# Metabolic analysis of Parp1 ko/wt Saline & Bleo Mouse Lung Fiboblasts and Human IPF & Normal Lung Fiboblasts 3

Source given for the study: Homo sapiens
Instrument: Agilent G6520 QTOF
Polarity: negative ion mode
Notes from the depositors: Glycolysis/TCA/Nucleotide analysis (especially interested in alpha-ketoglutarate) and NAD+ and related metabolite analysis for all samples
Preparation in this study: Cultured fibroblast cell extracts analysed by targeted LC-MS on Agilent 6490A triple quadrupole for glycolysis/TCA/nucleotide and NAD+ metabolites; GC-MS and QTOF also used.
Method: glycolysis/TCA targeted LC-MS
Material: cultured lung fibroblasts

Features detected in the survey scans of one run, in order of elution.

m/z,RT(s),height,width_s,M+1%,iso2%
337.000,1043,1.1e3,14,-,-
338.980,1043,1.0e3,8,-,-
332.954,1044,1.6e3,21,-,-
378.970,1044,1.2e3,11,-,-
216.909,1044,1.1e3,8,-,-
300.037,1044,8.5e2,7,-,-
266.957,1044,7.5e2,6,-,-
426.081,1045,8.7e2,21,-,-
628.055,1046,1.7e3,17,25,-
252.913,1046,1.5e3,10,-,-
171.136,1046,9.1e2,19,-,-
582.069,1046,7.0e2,9,-,-
535.035,1047,6.7e2,10,-,-
287.952,1047,6.1e2,11,-,-
344.025,1047,6.0e2,9,-,-
308.077,1047,6.0e2,4,-,-
324.944,1048,1.2e3,10,-,-
246.967,1048,9.6e2,13,-,-
423.020,1048,6.6e2,12,-,-
321.046,1048,6.1e2,6,-,-
455.093,1049,7.9e2,14,-,-
1063.022,1049,7.2e2,182,-,-
380.001,1049,7.1e2,11,-,-
565.256,1049,6.7e2,10,-,-
198.955,1049,6.5e2,9,-,-
645.029,1049,6.5e2,16,-,-
522.038,1050,7.8e2,17,-,-
192.957,1050,7.5e2,13,-,-
755.982,1051,1.1e3,67,-,-
236.989,1051,9.7e2,9,-,-
146.045,1051,7.5e2,29,-,-
246.971,1051,6.2e2,13,-,-
282.019,1052,9.4e2,11,-,-
328.113,1053,1.1e3,27,-,-
481.977,1053,8.2e2,13,-,-
136.934,1053,7.5e2,33,-,-
1080.008,1055,7.9e2,16,-,-
516.054,1056,7.1e2,15,-,-
715.100,1057,9.6e2,11,-,-
134.045,1057,9.0e2,20,-,-
173.956,1057,8.9e2,13,-,-
211.121,1057,6.5e2,10,-,-
380.990,1058,1.3e3,5,-,-
983.992,1058,9.2e2,10,-,-
354.055,1058,7.8e2,12,-,-
384.012,1059,1.6e3,17,-,-
368.036,1059,1.5e3,14,-,-
731.071,1059,1.4e3,10,29,-
210.998,1059,1.3e3,15,-,-
487.286,1059,8.3e2,28,-,-
258.919,1059,7.7e2,35,-,-
211.001,1060,1.1e3,17,-,-
692.063,1060,9.9e2,13,-,-
177.037,1060,6.1e2,10,-,-
156.991,1061,1.4e3,39,-,-
692.075,1061,8.6e2,10,-,-
428.056,1061,7.4e2,10,-,-
477.942,1061,7.1e2,11,-,-
249.032,1062,1.7e3,23,-,-
360.983,1062,1.3e3,13,-,-
708.039,1062,1.2e3,12,-,-
145.014,1062,7.9e2,31,-,-
647.061,1063,1.2e3,9,-,-
345.010,1063,1.1e3,15,-,-
398.958,1064,8.0e2,18,-,-
1007.991,1064,6.4e2,29,-,-
130.088,1064,6.1e2,15,-,-
882.023,1064,6.0e2,30,-,-
132.937,1066,8.7e2,31,-,-
152.935,1066,7.3e2,36,-,-
288.909,1066,6.4e2,9,-,-
481.983,1067,1.1e3,14,-,-
466.012,1067,8.6e2,11,-,-
122.907,1067,7.3e2,15,-,-
129.090,1067,6.9e2,54,-,-
959.992,1068,1.7e3,11,-,-
401.004,1068,1.6e3,18,-,-
785.982,1068,1.3e3,4,-,-
458.959,1068,1.1e3,11,-,-
307.083,1068,1.1e3,26,-,-
940.006,1068,7.4e2,9,-,-
442.986,1068,7.0e2,11,-,-
308.072,1068,6.0e2,12,-,-
136.930,1069,9.3e2,9,-,-
354.051,1069,8.9e2,24,-,-
134.892,1070,1.5e3,20,-,-
478.978,1071,6.7e2,12,-,-
305.041,1072,8.6e2,6,-,-
338.064,1072,7.6e2,15,-,-
493.028,1072,7.4e2,7,-,-
176.981,1073,1.0e3,22,-,-
175.947,1073,7.8e2,9,-,-
856.980,1073,7.8e2,71,-,-
338.068,1073,6.3e2,7,-,-
372.851,1074,6.0e2,9,-,-
241.216,1075,1.2e3,100,-,-
606.068,1075,1.2e3,11,-,-
281.251,1075,8.1e2,21,-,-
171.101,1075,8.1e2,32,-,-
312.888,1076,1.7e3,8,-,-
352.857,1076,9.2e2,20,-,-
311.165,1076,8.4e2,12,-,-
291.082,1076,8.2e2,12,-,-
214.892,1076,7.5e2,10,-,-
78.959,1077,1.4e3,16,-,-
156.930,1077,1.3e3,18,-,-
176.977,1077,1.1e3,12,-,-
314.891,1077,1.0e3,10,-,-
246.968,1077,7.7e2,6,-,-
291.075,1077,5.9e2,11,-,-
272.872,1078,1.0e3,12,-,-
175.945,1078,8.3e2,11,-,-
476.071,1078,6.7e2,13,-,-
291.031,1079,1.2e3,18,-,-
305.037,1079,1.0e3,11,-,-
324.945,1080,1.3e3,14,-,-
198.916,1080,1.1e3,17,-,-
558.064,1080,6.6e2,52,-,-
191.019,1080,6.5e2,13,-,-
285.098,1081,1.3e3,60,-,-
304.066,1081,6.4e2,6,-,-
236.022,1082,1.5e3,10,-,-
588.073,1082,1.3e3,14,-,-
176.046,1083,9.6e2,9,-,-
235.179,1083,7.4e2,14,-,-
173.954,1083,6.7e2,12,-,-
130.085,1083,6.6e2,9,-,-
328.116,1084,7.7e2,11,-,-
165.020,1084,6.4e2,7,-,-
129.092,1084,6.2e2,17,-,-
170.901,1085,1.4e3,27,-,-
604.062,1085,8.6e2,8,38,-
307.079,1085,8.3e2,12,-,-
227.200,1085,8.1e2,34,-,-
173.957,1086,1.2e3,45,-,-
604.070,1086,1.1e3,12,-,-
136.862,1086,9.4e2,11,-,-
176.043,1087,9.0e2,41,-,-
982.419,1088,6.3e2,19,-,-
181.010,1088,6.2e2,12,-,-
261.058,1089,1.2e3,27,-,-
195.034,1089,7.7e2,12,-,-
209.931,1090,6.2e2,21,-,-
967.999,1091,1.1e3,98,-,-
1005.968,1091,8.5e2,67,-,-
142.019,1091,6.9e2,29,-,-
250.981,1091,6.2e2,6,-,-
857.974,1092,1.2e3,85,-,-
299.004,1092,9.6e2,18,-,-
939.999,1092,7.5e2,52,-,-
345.085,1092,7.4e2,12,-,-
470.258,1092,7.1e2,8,-,-
1177.230,1092,6.8e2,5,-,-
1007.997,1092,6.8e2,10,-,-
178.840,1093,9.5e2,67,-,-
192.956,1095,1.1e3,49,-,-
983.999,1097,1.1e3,39,-,-
176.982,1097,9.5e2,14,-,-
258.920,1097,7.0e2,26,-,-
152.937,1097,6.7e2,49,-,-
489.279,1097,6.3e2,18,-,-
234.920,1098,7.0e2,10,-,-
194.045,1098,6.2e2,9,-,-
135.893,1099,1.3e3,18,-,-
193.053,1099,1.2e3,22,-,-
323.022,1099,1.2e3,11,-,-
195.905,1099,8.6e2,14,-,-
116.969,1100,1.5e3,16,-,-
171.134,1100,9.0e2,13,-,-
272.881,1100,8.8e2,14,-,-
155.946,1100,6.0e2,16,-,-
248.044,1101,7.9e2,12,-,-
176.842,1101,7.6e2,15,-,-
558.062,1101,6.4e2,39,-,-
248.884,1101,6.2e2,33,-,-
116.928,1102,1.3e3,19,-,-
601.318,1102,1.2e3,17,-,-
305.061,1103,1.5e3,16,-,-
633.125,1104,1.0e3,15,-,-
233.921,1104,7.5e2,9,-,-
208.073,1105,6.8e2,14,-,-
345.088,1106,6.5e2,8,-,-
136.932,1107,1.2e3,4,-,-
116.966,1107,1.1e3,13,-,-
587.309,1107,7.7e2,6,-,-
284.267,1108,1.0e3,106,-,-
248.043,1108,8.5e2,9,-,-
192.901,1109,6.0e2,13,-,-
143.106,1110,9.2e2,59,-,-
299.006,1110,7.8e2,7,-,-
384.034,1110,7.2e2,10,-,-
400.005,1111,1.3e3,19,-,-
209.932,1111,6.0e2,14,-,-
133.012,1112,1.1e3,14,-,-
171.138,1112,7.7e2,13,-,-
435.981,1113,1.4e3,13,-,-
193.055,1113,7.6e2,15,-,-
459.162,1115,1.0e3,16,-,-
176.044,1115,9.6e2,35,-,-
274.050,1115,8.9e2,51,-,-
